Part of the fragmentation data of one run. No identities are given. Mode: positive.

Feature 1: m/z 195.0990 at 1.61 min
72.936 10.03; 77.039 4.27; 84.081 7.24; 95.050 8.81; 110.074 5.05; 113.941 5.61; 113.964 44.68; 114.948 9.44;
118.926 7.32; 123.043 9.01; 124.042 5.96; 125.023 4.72; 133.101 7.44; 133.948 15.56; 134.955 4.17; 135.043 13.81;
136.932 8.40; 138.067 100.00; 139.070 7.22; 140.048 72.75; 150.126 3.98; 151.111 3.94; 155.070 17.84; 155.975 4.33;
165.087 3.89; 167.035 4.28; 178.122 6.55; 181.050 3.94

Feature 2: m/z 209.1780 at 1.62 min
70.066 2.44; 84.081 12.87; 93.070 2.26; 98.098 3.49; 110.096 3.54; 112.077 3.42; 126.092 20.42; 138.126 2.30;
148.113 2.29; 149.943 2.05; 150.091 6.49; 150.128 8.32; 151.075 2.58; 152.902 2.22; 164.109 3.88; 164.144 10.08;
167.953 1.94; 169.906 9.17; 174.129 9.94; 175.921 1.98; 178.123 1.93; 180.138 5.47; 191.154 5.14; 192.139 100.00;
193.142 13.84

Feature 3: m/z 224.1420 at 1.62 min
58.065 2.13; 60.080 2.61; 79.054 6.65; 84.083 3.21; 93.071 25.91; 94.072 3.53; 97.970 11.13; 98.976 2.97;
101.950 4.05; 119.048 2.67; 121.065 28.68; 122.068 3.15; 137.963 2.58; 138.976 2.18; 140.963 3.20; 141.960 4.37;
160.110 2.71; 165.056 100.00; 166.059 11.59; 167.068 2.45; 167.913 2.38; 177.105 4.53; 180.064 2.48; 182.083 3.94;
182.153 15.65; 182.966 2.89; 196.076 2.11; 210.078 2.26

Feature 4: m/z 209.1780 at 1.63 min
84.081 18.49; 98.097 3.43; 110.097 2.97; 112.076 4.96; 126.092 23.44; 150.092 11.39; 150.128 8.55; 164.109 5.02;
164.144 9.58; 169.907 6.52; 174.129 12.67; 180.140 7.41; 191.156 5.57; 192.139 100.00; 193.142 16.15

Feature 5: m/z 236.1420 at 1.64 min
70.066 100.00; 70.089 1.02; 71.069 4.99; 107.050 1.36; 118.925 4.00; 133.949 4.63; 136.932 5.05; 151.042 1.15;
152.904 5.28; 153.907 1.42; 170.913 1.67; 175.920 3.66; 176.920 1.17; 177.064 1.15; 179.116 1.03; 193.931 3.83;
195.931 2.74; 205.100 1.42; 223.111 1.55

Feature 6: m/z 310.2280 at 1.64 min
151.123 1.04; 181.134 11.11; 193.131 1.31; 232.180 7.15; 233.180 1.11; 250.191 5.87; 251.190 1.07; 260.178 1.61;
278.187 100.00; 279.191 20.37; 280.190 2.01

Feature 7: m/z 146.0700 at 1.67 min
89.941 3.07; 91.055 12.25; 92.058 1.13; 96.963 2.65; 105.955 1.55; 112.957 1.92; 117.057 3.27; 118.066 100.00;
119.050 2.10; 119.070 10.60

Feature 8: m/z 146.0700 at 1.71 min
65.039 1.63; 77.039 1.14; 79.054 1.96; 91.055 42.19; 92.057 3.50; 92.064 1.15; 96.962 2.97; 103.953 2.94;
105.956 3.71; 107.050 8.51; 107.059 1.49; 108.047 1.63; 108.965 1.46; 117.067 2.37; 118.043 1.08; 118.066 10.45;
119.050 100.00; 119.074 1.28; 119.089 1.01; 119.113 1.56; 120.054 7.91; 120.079 2.35; 121.061 1.50; 122.066 1.01;
130.071 1.13; 131.085 1.06

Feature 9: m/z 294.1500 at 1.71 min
70.065 25.17; 84.081 35.18; 98.098 3.78; 107.049 7.23; 128.072 6.74; 137.061 2.16; 143.047 2.09; 144.102 12.35;
151.075 2.62; 163.078 2.80; 170.081 3.74; 175.077 16.82; 176.079 2.42; 193.086 100.00; 194.090 13.40; 200.014 3.82;
204.137 4.23; 207.100 22.92; 208.105 4.76; 218.990 2.33; 232.131 10.36; 238.138 2.71; 248.123 2.89; 250.145 13.18;
262.143 46.97; 263.146 10.83; 276.156 6.19; 278.103 2.37

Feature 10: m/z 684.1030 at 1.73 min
107.050 12.26; 221.997 20.64; 264.980 100.00; 265.984 22.42; 281.020 10.12; 309.021 67.48; 310.024 13.88; 322.985 22.08;
323.992 39.48; 324.997 11.12; 326.025 26.03; 327.031 56.01; 328.035 11.68; 350.023 10.95; 368.034 26.12; 368.990 36.30;
369.038 10.39; 371.020 47.39; 394.013 40.14; 412.024 80.71; 413.028 19.89; 430.035 41.89; 431.037 11.00; 438.002 30.47;
456.014 60.79; 457.017 19.04; 474.025 40.43; 475.030 17.91

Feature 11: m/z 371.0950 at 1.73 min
97.029 3.31; 107.049 4.59; 129.055 4.00; 161.062 3.51; 162.991 3.38; 163.987 3.36; 174.986 2.41; 176.037 2.20;
178.979 9.97; 200.965 5.62; 202.977 2.58; 205.017 100.00; 206.019 12.63; 209.167 2.94; 223.029 6.75; 264.977 3.11;
269.068 20.19; 281.023 11.80; 282.036 2.91; 283.157 2.57; 293.085 5.37; 309.020 35.52; 310.024 8.11; 313.119 3.99;
328.081 2.49; 329.038 3.09; 339.114 2.30; 355.270 2.83

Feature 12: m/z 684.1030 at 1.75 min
107.050 10.35; 221.998 18.88; 264.980 100.00; 265.984 21.50; 309.021 71.58; 310.024 11.98; 322.986 17.58; 323.993 33.52;
324.997 10.24; 326.024 24.22; 327.031 58.54; 328.034 12.02; 350.024 10.41; 368.034 24.49; 368.991 38.72; 371.021 48.56;
372.026 10.14; 386.047 10.57; 394.014 37.30; 412.025 76.86; 413.028 20.95; 430.035 41.43; 431.039 10.83; 438.003 26.44;
456.015 59.42; 457.018 15.01; 474.025 35.03; 475.029 14.45

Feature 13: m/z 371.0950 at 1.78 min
72.084 11.19; 84.081 12.16; 107.050 36.93; 111.057 10.23; 129.055 21.79; 160.991 33.09; 178.979 11.10; 183.004 9.93;
192.094 17.16; 203.052 18.74; 204.984 9.09; 205.018 100.00; 211.094 9.17; 213.080 10.77; 238.093 60.19; 239.095 11.27;
256.119 14.72; 285.107 9.31; 291.087 9.25; 307.169 14.05; 309.020 29.85; 329.107 11.44; 352.176 8.50; 354.152 10.21;
354.194 12.62; 355.254 16.66; 355.274 11.43; 356.123 10.00

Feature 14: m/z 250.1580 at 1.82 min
84.081 100.00; 84.107 1.78; 85.084 6.23; 169.907 1.70

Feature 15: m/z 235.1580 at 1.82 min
133.949 16.12; 136.932 22.05; 152.905 93.35; 170.914 23.14; 175.920 74.13; 191.155 29.10; 193.932 100.00; 195.933 20.01

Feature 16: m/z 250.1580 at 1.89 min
84.081 100.00; 85.084 6.05; 169.907 5.03

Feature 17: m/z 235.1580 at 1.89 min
107.047 2.73; 118.925 5.01; 133.949 18.13; 134.893 16.83; 136.932 17.87; 152.904 74.42; 153.904 4.28; 154.906 6.21;
154.979 2.94; 170.915 16.55; 175.920 72.03; 176.920 4.14; 176.991 2.86; 177.054 4.39; 177.922 4.11; 179.070 2.78;
186.093 3.91; 193.931 100.00; 194.931 6.29; 195.089 5.07; 195.125 2.89; 195.929 11.28; 197.899 3.47; 197.924 5.42;
217.018 2.70; 218.969 2.74; 219.021 3.44; 221.083 2.69

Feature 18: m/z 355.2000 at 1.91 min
81.073 19.51; 97.031 21.74; 103.078 28.17; 107.049 22.13; 130.086 23.14; 137.062 20.73; 163.038 94.03; 163.046 47.57;
163.069 19.22; 174.058 100.00; 211.916 34.03; 221.048 28.00; 222.110 26.77; 223.070 19.92; 226.998 28.89; 234.082 24.36;
254.019 30.25; 258.973 22.13; 272.132 20.12; 283.148 29.97; 295.165 97.79; 296.170 22.33; 306.187 39.02; 314.008 35.61;
323.122 48.89; 336.190 25.55; 337.031 21.33; 341.066 23.75

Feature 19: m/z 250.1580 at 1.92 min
84.082 100.00; 85.085 7.41; 151.897 1.50; 156.077 2.32; 167.913 1.41; 168.997 1.33; 169.907 16.42; 177.126 1.30;
191.026 1.83; 191.074 1.14; 193.087 3.56; 193.929 1.13; 205.100 1.10; 205.173 2.74; 232.141 1.49; 233.160 1.24

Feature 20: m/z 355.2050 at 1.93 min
93.072 17.00; 103.074 32.00; 144.103 93.16; 145.108 25.33; 163.038 80.93; 172.096 21.94; 174.001 14.78; 177.056 17.22;
196.096 41.89; 196.957 22.40; 197.893 23.46; 198.973 15.08; 201.008 15.19; 211.920 18.00; 221.040 15.88; 231.031 16.30;
254.102 14.93; 254.870 22.86; 261.036 16.41; 271.033 16.00; 295.163 100.00; 296.168 31.70; 297.832 15.85; 304.163 37.33;
310.214 16.29; 314.969 23.95; 337.039 16.30; 339.194 25.60

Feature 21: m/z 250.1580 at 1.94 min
84.081 100.00; 85.085 5.05; 125.027 1.85; 136.078 3.58; 147.044 1.64; 147.083 1.87; 149.099 2.09; 151.896 5.81;
164.972 1.82; 167.913 2.26; 168.995 2.63; 169.017 2.68; 169.907 34.87; 170.912 2.14; 191.028 4.28; 193.087 8.66;
193.926 1.84; 194.087 1.99; 205.175 2.13; 210.022 1.75; 210.158 2.66; 233.004 2.17; 233.165 6.65; 234.075 1.81;
234.165 2.05; 235.015 2.40; 235.114 1.69; 235.149 2.42

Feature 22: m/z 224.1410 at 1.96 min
60.080 3.99; 79.055 4.69; 91.056 2.66; 93.070 35.74; 94.073 2.34; 97.969 14.09; 101.951 3.88; 111.987 2.08;
113.964 2.36; 119.051 6.66; 121.065 35.71; 138.977 2.66; 141.965 3.86; 154.087 8.36; 164.069 2.69; 164.148 2.12;
165.055 100.00; 166.056 6.32; 167.071 2.22; 168.065 15.70; 180.069 3.76; 182.963 2.95; 207.036 3.03; 207.088 3.11;
208.092 2.16; 209.125 2.01; 210.073 2.58; 210.149 34.06

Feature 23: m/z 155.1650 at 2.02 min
72.937 14.21; 73.076 100.00; 74.079 5.25; 83.086 10.16; 84.083 3.84; 113.964 26.15

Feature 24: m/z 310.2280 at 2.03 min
84.080 17.69; 250.192 20.70; 278.175 14.43; 278.186 43.40; 279.101 14.60; 292.117 19.12; 296.181 100.00; 296.197 31.86

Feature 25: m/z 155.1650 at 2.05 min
72.937 33.19; 73.076 100.00; 74.080 4.96; 83.086 12.74; 84.082 7.26; 96.961 3.70; 113.964 58.13; 115.965 4.47;
138.092 4.13

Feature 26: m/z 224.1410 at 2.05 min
60.079 3.00; 79.055 13.79; 91.054 4.95; 93.071 42.73; 97.962 3.84; 97.970 13.05; 98.097 2.96; 101.951 3.57;
119.050 6.08; 121.066 37.37; 137.967 3.00; 140.962 3.50; 141.960 8.87; 143.083 3.25; 147.045 9.29; 149.057 3.95;
150.128 4.54; 165.055 100.00; 166.058 9.85; 167.070 16.41; 175.035 4.61; 177.054 5.59; 193.132 4.78; 207.029 3.03;
207.063 6.93; 207.077 4.32; 208.133 16.61; 208.169 16.32

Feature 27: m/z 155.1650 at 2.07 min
72.937 43.87; 73.077 84.59; 74.076 2.62; 83.087 10.06; 84.081 6.91; 96.961 4.47; 113.964 100.00; 114.966 6.95;
115.965 5.02; 117.935 2.77; 138.093 3.54

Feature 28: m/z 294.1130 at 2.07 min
70.067 1.29; 137.062 1.34; 163.079 1.31; 176.072 1.72; 178.088 4.32; 206.082 3.37; 220.098 4.63; 223.063 1.66;
248.091 100.00; 249.095 13.91; 250.097 2.96; 262.107 1.36; 265.192 1.17; 266.102 2.38; 276.087 86.95; 276.128 1.31;
277.090 13.60; 278.090 2.09; 278.142 1.30; 279.068 2.08

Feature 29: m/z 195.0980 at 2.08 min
71.952 4.75; 72.937 17.55; 94.966 3.01; 98.977 3.05; 110.073 5.77; 111.971 2.41; 113.940 3.63; 113.964 68.63;
114.948 6.79; 114.967 2.86; 118.925 5.16; 125.056 2.62; 133.948 3.72; 135.045 14.47; 135.078 2.93; 136.932 4.69;
137.060 52.72; 138.067 100.00; 139.065 4.33; 139.075 2.64; 150.092 3.54; 151.041 8.89; 151.075 3.11; 154.973 2.49;
155.976 6.39; 163.091 2.64; 165.087 4.94; 179.072 15.64

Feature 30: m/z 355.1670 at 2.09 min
121.029 13.42; 136.934 12.90; 137.061 28.39; 143.108 21.25; 146.047 29.96; 163.037 100.00; 163.075 22.23; 177.055 23.54;
181.050 28.96; 193.047 17.60; 195.073 13.33; 208.092 13.01; 217.083 27.47; 237.045 14.09; 250.111 20.83; 274.963 13.60;
279.107 15.72; 285.131 15.21; 295.129 25.10; 296.113 27.20; 311.016 17.69; 314.960 13.88; 315.169 18.46; 316.086 22.66;
317.026 14.53; 338.271 19.95; 339.053 31.62; 341.149 15.27

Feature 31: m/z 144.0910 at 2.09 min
91.053 32.22; 96.962 11.68; 102.013 33.23; 103.055 14.44; 103.955 33.29; 105.953 18.48; 115.054 29.68; 116.060 12.74;
117.071 89.48; 118.064 10.68; 119.049 45.45; 119.088 12.17; 127.055 100.00; 128.055 34.27; 129.059 13.01

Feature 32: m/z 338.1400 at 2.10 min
137.061 2.73; 144.101 1.81; 177.054 7.06; 179.034 1.62; 179.069 2.78; 189.093 2.95; 191.034 2.28; 199.074 3.03;
202.087 1.52; 216.103 2.71; 217.086 4.26; 220.096 2.40; 223.060 7.78; 227.069 1.32; 244.096 1.44; 245.081 1.67;
247.094 1.12; 249.112 4.57; 259.096 3.88; 262.108 13.60; 263.112 1.65; 276.122 8.14; 277.109 1.33; 277.130 1.20;
294.134 100.00; 294.184 1.12; 295.136 18.92; 296.139 2.23

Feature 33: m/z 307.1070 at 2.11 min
81.070 7.34; 85.029 10.57; 97.030 6.87; 105.035 100.00; 116.068 8.11; 127.039 14.12; 130.065 12.11; 136.933 6.59;
139.040 35.08; 147.047 19.04; 148.110 7.12; 157.079 23.55; 158.059 8.65; 175.091 9.58; 177.055 6.71; 187.062 6.68;
219.021 6.64; 230.914 14.40; 247.007 6.87; 249.874 13.87; 261.088 6.57; 262.155 11.62; 266.069 7.09; 278.190 10.67;
290.102 6.31; 290.152 10.95; 291.142 7.66; 293.144 6.39

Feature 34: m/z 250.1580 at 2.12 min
67.054 1.82; 84.082 2.68; 93.071 1.85; 95.086 3.82; 96.082 3.27; 98.097 58.64; 99.100 4.57; 107.050 100.00;
108.053 8.12; 126.092 10.30; 133.065 1.87; 138.091 2.52; 145.065 9.11; 149.060 1.63; 159.081 1.99; 165.972 1.76;
169.907 3.21; 186.092 9.42; 187.111 10.75; 188.115 1.66; 189.092 1.87; 197.097 3.97; 203.108 2.18; 204.138 39.65;
205.141 6.67; 215.107 6.57; 232.134 25.39; 233.136 4.56

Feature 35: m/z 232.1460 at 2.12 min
94.066 5.36; 95.085 4.66; 98.097 10.31; 104.070 6.55; 107.049 52.93; 108.053 4.06; 126.091 7.84; 127.040 6.48;
134.895 10.03; 137.060 6.56; 145.063 6.48; 150.913 4.32; 152.903 68.26; 158.998 4.39; 170.915 18.23; 174.964 4.45;
175.920 69.48; 177.060 4.58; 186.070 3.92; 186.090 6.65; 187.114 3.95; 191.937 5.62; 193.052 5.01; 193.930 100.00;
195.089 4.28; 204.138 11.73; 218.117 15.97; 219.150 9.74

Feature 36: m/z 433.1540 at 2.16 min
85.029 4.01; 97.028 1.63; 103.040 3.32; 109.029 2.14; 127.040 100.00; 128.043 7.91; 129.044 1.08; 145.050 10.37;
153.020 2.11; 163.061 1.13; 187.060 3.42; 271.082 2.28; 273.075 21.48; 274.080 3.98

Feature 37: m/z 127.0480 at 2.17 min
53.042 13.68; 55.935 14.50; 67.021 6.84; 68.992 8.24; 71.056 7.89; 78.003 8.59; 81.035 8.24; 84.046 9.99;
84.080 11.92; 86.018 10.52; 87.005 15.41; 88.006 11.75; 88.986 7.71; 89.941 8.06; 96.962 60.31; 100.074 8.76;
108.964 26.65; 109.029 25.63; 110.039 23.49; 111.968 8.59; 112.957 63.18; 112.965 13.15; 113.965 100.00; 114.974 10.25;
122.962 34.69

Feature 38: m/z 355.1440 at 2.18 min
72.081 27.69; 89.124 24.26; 137.059 28.83; 163.038 49.54; 166.092 22.88; 177.054 48.73; 197.049 26.32; 198.030 25.63;
203.049 25.63; 219.975 47.44; 233.055 22.66; 257.075 33.67; 263.028 24.26; 263.967 70.02; 275.024 32.71; 277.017 22.42;
283.057 27.00; 296.002 100.00; 299.986 30.30; 299.997 42.21; 311.033 24.50; 315.162 26.07; 337.054 23.99; 337.069 28.64;
340.137 22.18; 341.145 22.39; 341.176 37.35; 353.050 22.19

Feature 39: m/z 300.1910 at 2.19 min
72.081 4.10; 143.105 9.76; 143.117 11.54; 144.103 7.40; 145.095 4.44; 164.143 13.73; 171.111 3.90; 177.056 5.23;
197.043 13.79; 209.084 4.65; 213.088 4.07; 220.991 5.55; 225.895 5.33; 226.106 15.01; 241.071 5.31; 241.134 5.26;
242.069 4.98; 256.094 5.31; 258.128 4.42; 265.046 4.87; 272.090 6.26; 282.121 5.92; 282.169 100.00; 283.108 17.95;
283.173 30.95; 284.180 7.02; 285.046 4.13; 285.128 8.92

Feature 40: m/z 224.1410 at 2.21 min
58.064 2.49; 79.055 9.23; 93.071 20.43; 94.073 2.48; 97.969 8.43; 101.950 3.82; 102.054 2.21; 108.044 1.91;
110.974 3.47; 113.966 2.75; 119.050 3.44; 121.066 26.34; 137.967 3.60; 138.973 4.75; 141.960 2.74; 163.076 5.89;
165.056 100.00; 165.092 3.27; 166.057 7.62; 167.070 2.77; 177.017 3.33; 179.122 2.51; 181.049 2.08; 182.960 2.88;
197.043 2.15; 197.060 2.60; 205.019 7.49; 209.083 1.85

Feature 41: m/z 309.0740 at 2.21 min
81.036 9.85; 99.046 9.76; 105.035 25.20; 107.047 16.05; 116.064 9.94; 116.072 49.28; 136.062 23.81; 137.061 60.01;
147.045 100.00; 149.058 13.67; 163.076 14.53; 179.037 13.73; 220.035 91.14; 221.036 16.44; 230.916 21.92; 248.131 11.94;
249.874 23.02; 251.127 16.59; 252.125 45.39; 252.160 14.13; 254.956 13.26; 263.125 12.34; 266.137 57.16; 269.971 14.51;
280.155 13.17; 291.121 9.85; 292.194 9.93; 293.043 10.08

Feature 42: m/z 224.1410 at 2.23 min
58.066 2.97; 79.055 9.05; 91.055 4.50; 93.070 39.83; 94.074 2.84; 97.969 10.50; 98.974 2.38; 101.951 2.43;
102.055 3.72; 111.046 2.24; 119.051 3.17; 121.024 2.41; 121.064 24.78; 122.069 2.03; 137.061 2.07; 137.964 2.66;
138.973 3.33; 141.961 9.20; 149.097 2.74; 158.995 2.53; 162.057 2.52; 163.074 2.49; 165.055 100.00; 166.059 10.11;
167.071 2.04; 205.014 2.49; 205.032 2.55; 206.031 3.21

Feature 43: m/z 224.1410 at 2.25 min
79.056 6.65; 93.070 27.35; 94.076 2.14; 97.969 9.91; 98.971 1.91; 101.948 4.96; 107.084 1.92; 119.050 5.64;
121.066 29.31; 122.068 3.33; 131.088 1.89; 137.966 3.28; 138.971 2.94; 140.922 1.98; 140.964 2.12; 141.960 6.51;
143.951 2.18; 158.993 2.46; 163.074 3.47; 165.056 100.00; 166.058 12.90; 167.069 3.33; 181.124 1.88; 182.966 2.47;
205.013 5.66; 206.022 2.70; 209.119 3.20; 210.185 2.87

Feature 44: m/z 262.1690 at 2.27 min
84.081 11.88; 98.986 1.59; 110.097 7.76; 136.112 3.72; 148.111 1.33; 150.127 1.54; 165.067 2.28; 174.128 1.41;
179.083 8.32; 179.964 1.25; 191.121 1.81; 191.154 1.45; 193.985 1.51; 207.114 1.81; 217.098 4.16; 217.133 2.45;
219.113 100.00; 219.150 2.08; 220.117 14.84; 221.121 1.30; 233.132 3.07; 234.161 11.07; 235.168 1.46; 244.094 1.14;
244.144 2.04; 245.129 33.49; 246.133 6.99; 260.139 1.49

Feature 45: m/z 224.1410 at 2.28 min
58.065 4.21; 60.082 3.02; 79.056 5.16; 91.053 5.52; 93.071 28.92; 97.969 9.63; 101.951 3.04; 113.965 2.96;
119.049 7.22; 121.066 29.15; 122.068 2.57; 123.082 7.14; 141.961 5.25; 153.055 3.36; 153.139 3.91; 163.073 8.46;
165.056 100.00; 166.059 10.18; 167.074 4.25; 181.138 3.06; 182.084 5.69; 182.959 3.77; 187.083 2.68; 199.076 2.93;
205.012 7.54; 207.031 3.54; 207.107 4.35; 209.121 2.99

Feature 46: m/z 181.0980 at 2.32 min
72.079 2.89; 89.039 5.22; 97.969 63.87; 98.962 7.02; 98.973 5.63; 100.932 5.98; 100.956 3.56; 107.050 6.49;
107.085 4.06; 112.036 3.90; 113.967 6.29; 117.035 12.57; 121.104 3.52; 123.081 5.37; 134.026 2.94; 134.037 5.79;
135.045 23.10; 135.082 9.04; 136.047 4.21; 137.093 4.38; 141.960 22.23; 145.029 26.66; 163.040 100.00; 163.077 64.75;
164.043 11.69; 164.081 9.78; 165.089 2.78; 166.087 19.15

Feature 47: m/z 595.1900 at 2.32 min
325.071 11.05; 355.081 16.54; 379.082 24.41; 409.092 30.05; 410.095 6.90; 421.091 15.86; 427.102 31.54; 428.105 8.09;
439.103 28.10; 440.104 6.92; 457.114 100.00; 458.117 25.63; 475.123 29.96; 476.126 8.47; 481.113 26.07; 482.116 7.18;
499.123 24.38; 505.113 7.57; 511.123 25.98; 512.127 7.07; 523.124 23.17; 529.134 14.92; 541.133 29.69; 542.137 9.58;
559.144 34.59; 560.149 10.50; 577.156 32.91; 578.158 10.10

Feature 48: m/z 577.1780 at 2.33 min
341.064 8.81; 353.068 6.42; 371.076 7.67; 395.074 32.93; 407.077 14.14; 413.088 21.41; 425.087 67.82; 427.104 6.56;
431.096 7.39; 437.090 7.10; 443.097 100.00; 449.088 10.33; 455.098 10.46; 457.113 12.65; 461.110 33.40; 467.096 14.87;
473.108 27.56; 479.095 6.12; 481.112 8.05; 485.110 26.95; 491.113 15.34; 497.106 47.68; 509.108 25.29; 515.118 43.51;
527.119 89.21; 545.129 81.10; 559.145 9.05; 563.140 70.41

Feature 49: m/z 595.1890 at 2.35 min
129.056 11.18; 289.072 61.13; 290.074 8.56; 325.070 9.03; 355.082 22.97; 379.084 23.34; 399.106 8.49; 409.091 31.88;
421.091 13.96; 427.102 29.37; 439.103 24.46; 440.109 8.51; 457.114 100.00; 458.116 22.41; 475.122 27.71; 481.109 23.66;
499.122 21.02; 511.124 26.51; 512.131 9.00; 523.124 20.83; 524.125 9.07; 529.134 14.44; 541.134 33.20; 542.137 8.67;
559.143 32.18; 560.146 11.27; 577.156 28.27; 578.158 10.27

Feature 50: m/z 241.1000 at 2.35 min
103.054 1.27; 107.050 26.32; 108.053 2.36; 119.051 2.14; 123.045 8.74; 131.050 100.00; 132.054 9.81; 133.059 1.51;
147.045 52.69; 148.049 5.68; 157.065 2.34; 163.039 1.29; 167.086 1.84; 171.082 11.39; 172.086 1.63; 173.094 2.38;
195.081 7.61; 196.086 1.97; 198.070 3.54; 199.076 5.00; 213.091 35.98; 214.096 5.57; 223.077 6.94; 224.082 1.52;
224.166 5.52; 225.064 1.28; 226.064 10.16

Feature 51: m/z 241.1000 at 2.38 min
103.055 2.80; 107.050 30.93; 119.050 3.57; 123.044 9.61; 131.050 100.00; 132.055 14.68; 147.045 58.50; 148.049 7.26;
149.023 2.33; 157.064 1.95; 167.085 1.92; 168.102 3.24; 171.081 13.65; 173.098 1.96; 174.970 1.79; 185.098 2.31;
195.081 10.99; 198.069 3.88; 199.077 5.09; 213.091 44.89; 214.095 6.23; 215.071 3.81; 223.077 7.43; 224.082 2.11;
224.164 14.83; 225.167 2.80; 226.063 9.57; 227.065 2.59

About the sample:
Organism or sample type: Camellia sinensis
Material: green tea
Study: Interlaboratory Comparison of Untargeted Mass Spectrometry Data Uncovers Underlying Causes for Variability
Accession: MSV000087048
